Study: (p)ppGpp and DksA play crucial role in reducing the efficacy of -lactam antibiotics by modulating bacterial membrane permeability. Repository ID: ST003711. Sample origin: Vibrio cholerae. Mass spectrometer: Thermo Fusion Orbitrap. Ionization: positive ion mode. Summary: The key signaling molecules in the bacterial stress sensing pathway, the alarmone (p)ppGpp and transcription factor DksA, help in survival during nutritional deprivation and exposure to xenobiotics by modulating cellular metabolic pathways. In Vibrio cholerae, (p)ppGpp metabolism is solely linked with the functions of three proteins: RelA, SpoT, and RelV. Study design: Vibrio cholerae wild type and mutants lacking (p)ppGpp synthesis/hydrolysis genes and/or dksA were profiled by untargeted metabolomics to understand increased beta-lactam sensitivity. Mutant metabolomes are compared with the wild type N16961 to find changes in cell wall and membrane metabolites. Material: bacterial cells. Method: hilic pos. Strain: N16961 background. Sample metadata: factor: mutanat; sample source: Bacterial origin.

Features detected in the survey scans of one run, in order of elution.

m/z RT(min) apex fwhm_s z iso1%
244.8758 7.60 1.3e4 12 - -
138.9384 7.60 1.3e4 39 - -
372.8301 7.60 1.1e4 12 - -
430.7886 7.60 1.0e4 12 - -
324.8817 7.60 9.4e3 11 - -
382.7828 7.60 9.1e3 25 - -
286.8685 7.60 7.8e3 14 - -
368.8063 7.60 7.7e3 9 - -
246.8679 7.60 7.0e3 7 - -
406.8275 7.60 6.5e3 16 - -
220.9145 7.60 6.4e3 11 - -
178.8990 7.60 5.5e3 7 - -
268.8639 7.60 5.5e3 23 - -
518.8129 7.60 5.4e3 9 - -
612.7482 7.60 4.9e3 11 - -
131.1180 7.63 4.2e4 30 - -
266.8657 7.63 3.8e4 23 - -
202.8860 7.63 1.5e4 23 - -
148.0605 7.63 1.5e4 7 - -
260.8448 7.63 1.4e4 19 - -
300.8631 7.63 1.3e4 25 - -
350.8479 7.63 1.2e4 16 - -
271.1307 7.63 1.1e4 128 - -
326.8217 7.63 1.0e4 19 - -
415.2117 7.63 9.7e3 89 - -
262.8418 7.63 9.2e3 12 - -
203.0811 7.63 8.5e3 11 - -
434.8303 7.63 8.1e3 12 - -
186.1601 7.63 8.0e3 23 - -
320.8005 7.63 6.3e3 23 - -
328.8660 7.63 6.3e3 9 - -
446.7627 7.63 5.7e3 14 - -
344.8270 7.63 5.5e3 11 - -
80.9539 7.63 5.5e3 21 - -
433.2417 7.63 4.9e3 34 - -
211.1917 7.66 1.9e4 92 - -
215.2231 7.66 1.6e4 182 - -
302.8344 7.66 9.3e3 14 - -
340.8557 7.66 8.3e3 23 - -
318.8034 7.66 7.8e3 18 - -
384.7803 7.66 7.2e3 23 - -
247.1653 7.66 7.1e3 16 - -
528.7657 7.66 6.7e3 14 - -
358.8216 7.66 6.3e3 21 - -
490.8097 7.66 5.3e3 7 - -
195.1216 7.66 4.9e3 27 - -
428.8095 7.66 4.7e3 7 - -
203.2230 7.68 3.0e4 541 1 16
324.8244 7.68 2.6e4 23 - -
399.1446 7.68 9.7e3 18 - -
260.8498 7.68 8.8e3 27 - -
238.8626 7.68 8.6e3 23 - -
83.0605 7.68 8.4e3 188 - -
364.8428 7.68 6.8e3 30 - -
298.8710 7.68 6.4e3 35 - -
356.8296 7.68 5.6e3 35 - -
422.7756 7.68 5.4e3 12 - -
84.0809 7.68 5.4e3 37 - -
422.8015 7.68 5.1e3 11 - -
442.7388 7.68 5.0e3 9 - -
444.7834 7.68 4.5e3 19 - -
388.8039 7.68 4.3e3 7 - -
200.8939 7.71 2.6e4 39 - -
258.8525 7.71 2.4e4 32 - -
316.8112 7.71 1.5e4 27 - -
318.8085 7.71 1.2e4 25 - -
408.8067 7.71 9.0e3 16 - -
322.8322 7.71 7.6e3 25 - -
386.8247 7.71 6.3e3 12 - -
548.7816 7.71 5.6e3 30 - -
546.7367 7.71 4.9e3 19 - -
462.7547 7.71 4.7e3 18 - -
596.7872 7.71 4.4e3 11 - -
202.8920 7.71 4.4e3 23 - -
162.8995 7.74 2.6e4 55 - -
127.1231 7.74 1.2e4 35 - -
398.7570 7.74 8.6e3 27 - -
424.7807 7.74 6.4e3 19 - -
270.8027 7.74 6.3e3 44 - -
194.8729 7.74 6.2e3 37 - -
410.7070 7.74 4.4e3 28 - -
462.7364 7.74 4.3e3 16 - -
376.2596 7.77 1.7e4 154 - -
432.2382 7.77 1.4e4 147 - -
111.0554 7.77 1.0e4 74 - -
278.8158 7.77 1.0e4 32 - -
336.7745 7.77 9.1e3 23 - -
366.8220 7.77 7.6e3 37 - -
538.7318 7.77 6.1e3 23 - -
302.8604 7.77 5.8e3 23 - -
496.7342 7.77 5.6e3 18 - -
218.8660 7.77 4.9e3 55 - -
612.7614 7.77 4.4e3 11 - -
74.0966 7.80 4.0e4 112 - -
180.9040 7.80 2.2e4 55 - -
340.7984 7.80 2.0e4 32 - -
334.7823 7.80 8.5e3 41 - -
486.7811 7.80 6.8e3 19 - -
302.8424 7.80 6.3e3 28 - -
170.1288 7.80 6.0e3 7 - -
116.0529 7.80 5.9e3 170 - -
458.7126 7.80 5.1e3 12 - -
344.8401 7.80 5.0e3 18 - -
284.8377 7.80 5.0e3 37 - -
392.7412 7.80 4.9e3 11 - -
176.0932 7.80 4.5e3 25 - -
282.8397 7.83 2.1e4 51 - -
276.8187 7.83 1.5e4 32 - -
218.8600 7.83 1.4e4 41 - -
276.8239 7.83 9.0e3 44 - -
138.0663 7.83 8.5e3 83 - -
560.7136 7.83 6.7e3 27 - -
502.7551 7.83 5.9e3 41 - -
544.7396 7.83 5.4e3 23 - -
564.7554 7.83 5.2e3 44 - -
276.2533 7.86 9.1e3 44 - -
334.7773 7.86 9.1e3 34 - -
400.7542 7.86 6.8e3 30 - -
416.7282 7.86 6.1e3 48 - -
163.0615 7.86 6.0e3 9 - -
374.7956 7.86 6.0e3 34 - -
414.7309 7.86 5.9e3 39 - -
478.7286 7.86 5.0e3 44 - -
364.3423 7.86 4.7e3 18 - -
376.7749 7.86 4.7e3 39 - -
96.9219 7.89 2.3e4 96 - -
141.1387 7.89 1.5e4 11 - -
402.7987 7.89 6.8e3 16 - -
514.7052 7.89 5.7e3 23 - -
382.7959 7.89 5.4e3 32 - -
252.8575 7.89 5.2e3 21 - -
156.0768 7.92 1.1e4 81 - -
350.7511 7.92 1.0e4 44 - -
210.8469 7.92 6.7e3 97 - -
358.7698 7.92 6.5e3 53 - -
134.0635 7.92 6.1e3 145 - -
137.0459 7.92 5.6e3 62 - -
134.0813 7.92 5.2e3 191 - -
390.7438 7.92 5.2e3 19 - -
173.0921 7.92 4.7e3 28 - -
452.7050 7.92 4.6e3 32 - -
552.6612 7.92 4.4e3 39 - -
526.6375 7.92 4.3e3 34 - -
580.7294 7.92 4.3e3 39 - -
136.0618 7.95 4.6e4 392 - -
152.0918 7.95 1.4e4 7 - -
332.7851 7.95 1.4e4 44 - -
352.7485 7.95 1.1e4 44 - -
198.8760 7.95 4.7e3 58 - -
113.0711 7.95 4.3e3 35 - -
216.8679 7.98 1.6e4 186 - -
98.9190 7.98 8.7e3 60 - -
263.2493 7.98 8.4e3 67 - -
225.2074 7.98 5.1e3 67 - -
354.7457 7.98 4.7e3 46 - -
428.0368 7.98 4.7e3 87 - -
220.8573 7.98 4.4e3 46 - -
274.8265 8.01 2.0e4 48 - -
234.8913 8.01 8.7e3 55 - -
342.7958 8.01 8.5e3 41 - -
392.7670 8.01 5.9e3 44 - -
536.6873 8.01 4.7e3 30 - -
158.9220 8.04 1.5e4 66 - -
254.8365 8.04 9.8e3 46 - -
297.0583 8.04 8.6e3 83 - -
392.7489 8.04 5.9e3 101 - -
430.7049 8.04 5.3e3 39 - -
312.7952 8.04 5.0e3 44 - -
251.9811 8.04 4.7e3 46 - -
578.6850 8.04 4.4e3 14 - -
636.6437 8.04 4.3e3 25 - -
294.7899 8.07 1.5e4 48 - -
356.7722 8.07 1.3e4 53 - -
133.1336 8.07 1.2e4 18 - -
284.7794 8.07 8.4e3 87 - -
195.1226 8.07 7.5e3 25 - -
152.8883 8.07 7.2e3 51 - -
268.8055 8.07 6.8e3 43 - -
554.7055 8.07 5.9e3 48 - -
315.2122 8.07 5.7e3 32 - -
418.7726 8.07 5.5e3 46 - -
271.2268 8.07 5.0e3 30 - -
512.7079 8.07 4.6e3 23 - -
576.6874 8.07 4.6e3 37 - -
314.7925 8.07 4.6e3 27 - -
592.6615 8.07 4.4e3 21 - -
394.2895 8.10 2.7e4 135 - -
234.8339 8.10 1.5e4 202 - -
328.7691 8.10 7.7e3 32 - -
468.6789 8.10 7.1e3 34 - -
476.7313 8.10 5.9e3 41 - -
122.0813 8.13 5.2e4 108 - -
348.7591 8.13 1.3e4 44 - -
316.8370 8.13 9.1e3 50 - -
350.7565 8.13 8.0e3 62 - -
528.6819 8.13 4.6e3 27 - -
230.8101 8.13 4.4e3 21 - -
171.1492 8.16 5.0e4 463 - -
196.8779 8.16 2.9e4 110 - -
292.7926 8.16 1.5e4 55 - -
286.7767 8.16 1.1e4 50 - -
195.1225 8.16 6.9e3 12 - -
330.7664 8.16 6.3e3 37 - -
426.6810 8.16 5.8e3 25 - -
348.0705 8.19 7.7e3 71 - -
370.7199 8.19 5.8e3 94 - -
213.1850 8.19 5.1e3 27 - -
442.6550 8.22 6.6e3 41 - -
390.7696 8.22 5.9e3 89 - -
466.6814 8.22 5.2e3 50 - -
394.7462 8.22 5.1e3 35 - -
518.7289 8.22 5.1e3 60 - -
652.6178 8.22 5.0e3 27 - -
72.0809 8.25 3.7e4 57 - -
298.8136 8.25 1.4e4 195 - -
368.7224 8.25 1.2e4 138 - -
155.1431 8.25 7.0e3 35 - -
492.7052 8.25 6.2e3 94 - -
302.7456 8.25 6.1e3 161 - -
434.3127 8.25 5.7e3 145 - -
148.6567 8.28 6.6e3 21 - -
432.7022 8.28 6.6e3 39 - -
167.0485 8.28 5.9e3 37 - -
228.8180 8.30 1.1e4 32 - -
516.5876 8.30 5.5e3 32 - -
161.1285 8.30 5.0e3 7 - -
366.7251 8.33 9.3e3 117 - -
318.8164 8.33 6.6e3 74 - -
350.7640 8.33 5.2e3 25 - -
188.8254 8.33 4.8e3 14 - -
272.8079 8.33 4.8e3 94 - -
300.8117 8.36 5.3e3 46 - -
404.6989 8.36 5.0e3 46 - -
235.1904 8.36 4.6e3 83 - -
112.0506 8.39 1.1e4 128 - -
360.7094 8.39 5.6e3 115 - -
248.2302 8.39 4.6e3 7 - -
358.9800 8.42 1.2e4 172 - -
195.1227 8.42 7.4e3 11 - -
406.7436 8.42 5.7e3 21 - -
136.0758 8.42 5.2e3 41 - -
172.8514 8.42 4.7e3 44 - -
128.1071 8.42 4.7e3 12 - -
200.1281 8.42 4.5e3 48 - -
310.3105 8.42 4.3e3 73 - -
260.1970 8.45 9.6e3 9 - -
530.6792 8.45 5.9e3 35 - -
133.0972 8.45 5.0e3 12 - -
306.7400 8.45 4.7e3 35 - -
370.8898 8.48 6.7e3 11 - -
145.1336 8.48 6.1e3 32 - -
215.1642 8.48 5.5e3 64 - -
611.1847 8.48 5.2e3 128 - -
89.1075 8.51 2.5e4 76 - -
207.0507 8.51 2.0e4 12 - -
356.9130 8.51 1.1e4 12 - -
129.1023 8.51 9.9e3 23 - -
338.9419 8.51 9.2e3 12 - -
282.9806 8.51 8.8e3 11 - -
298.9546 8.51 7.8e3 9 - -
191.0767 8.51 7.5e3 11 - -
340.9391 8.51 7.2e3 12 - -
342.9835 8.51 4.6e3 11 - -
377.2629 8.51 4.6e3 16 - -
84.0809 8.54 5.8e4 16 - -
128.0707 8.54 2.9e4 12 - -
99.0918 8.54 2.4e4 14 - -
280.9833 8.54 2.3e4 12 - -
296.9572 8.54 1.8e4 12 - -
118.0864 8.54 1.5e4 757 - -
117.1023 8.54 1.4e4 96 - -
100.0758 8.54 1.3e4 25 - -
354.9159 8.54 1.3e4 12 - -
265.0093 8.54 1.1e4 14 - -
223.0247 8.54 9.9e3 11 - -
115.0867 8.54 8.6e3 28 - -
265.2073 8.54 7.4e3 19 - -
430.8457 8.54 7.3e3 11 - -
185.0687 8.54 7.2e3 7 - -
85.0649 8.54 7.0e3 11 - -
414.8716 8.54 7.0e3 12 - -
538.1626 8.54 6.0e3 101 - -
189.1598 8.57 1.4e4 12 - -
191.1391 8.57 6.9e3 14 - -
263.0171 8.57 6.1e3 12 - -
428.8483 8.57 4.8e3 9 - -
86.0602 8.57 4.6e3 34 - -
213.0749 8.60 1.7e4 12 - -
197.1009 8.60 8.0e3 16 - -
194.1023 8.60 5.2e3 76 - -
320.9756 8.60 5.1e3 12 - -
298.2434 8.60 4.3e3 14 - -
70.0653 8.63 1.8e4 16 - -
129.1136 8.63 1.3e4 11 - -
145.1084 8.63 9.7e3 12 - -
148.1082 8.63 7.6e3 14 - -
251.0307 8.63 7.0e3 12 - -
176.1160 8.63 5.5e3 9 - -
174.0873 8.63 5.5e3 14 - -
173.1034 8.63 4.8e3 7 - -
144.1384 8.63 4.6e3 23 - -
112.0870 8.66 2.2e4 14 - -
232.1656 8.66 1.0e4 11 - -
235.0568 8.66 9.6e3 12 - -
146.0925 8.66 8.2e3 14 - -
200.1838 8.66 4.7e3 35 - -
115.0503 8.66 4.5e3 43 - -
174.8960 8.69 1.8e4 175 - -
295.2129 8.69 6.3e3 9 - -
308.7665 8.75 1.5e4 401 - -
270.8105 8.75 8.9e3 128 - -
371.1014 8.75 5.1e3 28 - -
457.2716 8.75 4.8e3 74 - -
346.7405 8.78 5.6e3 168 - -
382.2814 8.81 8.8e3 9 - -
309.2274 8.84 7.9e3 156 - -
360.9780 8.84 6.0e3 120 - -
398.6732 8.84 5.6e3 16 - -
350.7511 8.84 4.8e3 76 - -
308.7845 8.84 4.6e3 51 - -
292.7980 8.87 8.5e3 170 - -
482.4053 8.87 4.7e3 28 - -
315.2122 8.87 4.4e3 71 - -
212.8518 8.90 2.2e4 289 - -
263.2493 8.90 7.5e3 32 - -
484.2543 8.90 6.8e3 58 - -
444.6523 8.90 5.0e3 43 - -
306.2640 8.92 5.9e3 147 - -
374.7438 8.92 5.4e3 57 - -
510.6767 8.92 5.1e3 211 - -
568.6352 8.92 5.1e3 67 - -
380.6725 8.92 5.0e3 78 - -
137.0459 8.92 4.9e3 67 - -
482.6556 8.92 4.5e3 57 - -
386.6939 8.95 7.0e3 80 - -
684.2030 8.98 7.0e3 128 - -
468.6789 8.98 6.3e3 55 - -
236.8314 8.98 5.3e3 172 - -
248.7815 8.98 5.1e3 60 - -
312.7615 8.98 4.3e3 55 - -
89.1075 9.01 2.3e4 87 - -
276.2533 9.01 8.0e3 43 - -
167.0485 9.01 5.1e3 140 - -
418.6757 9.01 4.8e3 27 - -
596.7033 9.01 4.5e3 16 - -
344.7431 9.04 7.3e3 122 - -
421.3226 9.04 4.6e3 16 - -
246.7897 9.04 4.3e3 25 - -
556.7032 9.04 4.3e3 21 - -
420.6730 9.07 5.5e3 99 - -
213.2074 9.07 4.8e3 90 - -
436.7443 9.07 4.8e3 34 - -
306.2720 9.10 5.6e3 351 - -
351.3299 9.13 5.3e3 122 - -
221.1536 9.13 4.8e3 113 - -
252.8627 9.13 4.7e3 34 - -
283.2129 9.16 1.3e4 12 - -
300.8116 9.16 4.4e3 48 - -
380.7070 9.19 5.0e3 21 - -
166.0519 9.19 4.7e3 73 - -
372.3191 9.22 7.3e3 27 - -
440.6575 9.22 4.6e3 41 - -
534.7028 9.22 4.6e3 12 - -
406.7436 9.25 6.3e3 46 - -
158.0965 9.25 6.2e3 218 - -
548.6507 9.25 4.4e3 16 - -
274.2459 9.28 6.0e3 94 - -
241.2162 9.28 5.2e3 113 - -
251.9811 9.28 4.5e3 82 - -
123.0554 9.31 3.4e4 273 - -
306.7872 9.31 5.5e3 92 - -
262.9780 9.31 5.1e3 97 - -
466.6814 9.31 4.6e3 23 - -
115.0503 9.34 4.4e3 43 - -
175.1329 9.37 1.1e4 119 - -
392.6517 9.37 4.5e3 58 - -
165.0509 9.40 2.8e4 583 - -
286.7845 9.40 8.2e3 224 - -
374.7438 9.40 5.7e3 23 - -
254.8366 9.40 5.3e3 11 - -
104.9924 9.46 4.6e3 76 - -
428.0369 9.46 4.4e3 14 - -
546.6532 9.52 6.0e3 48 - -
303.2895 9.52 4.5e3 53 - -
176.0931 9.52 4.4e3 97 - -
199.1917 9.54 6.4e3 133 - -
144.1383 9.54 5.0e3 74 - -
538.1626 9.54 4.6e3 43 - -
516.5877 9.54 4.5e3 41 - -
332.8110 9.57 6.6e3 145 - -
596.7034 9.57 5.7e3 128 - -
372.7462 9.60 9.2e3 261 - -
265.2074 9.60 6.4e3 12 - -
242.2843 9.63 7.0e3 30 - -
570.6796 9.63 6.0e3 90 - -
668.5914 9.63 4.6e3 53 - -
380.6725 9.63 4.4e3 58 - -
263.2494 9.66 8.1e3 106 - -
195.1227 9.66 6.1e3 34 - -
200.1838 9.66 5.2e3 124 - -
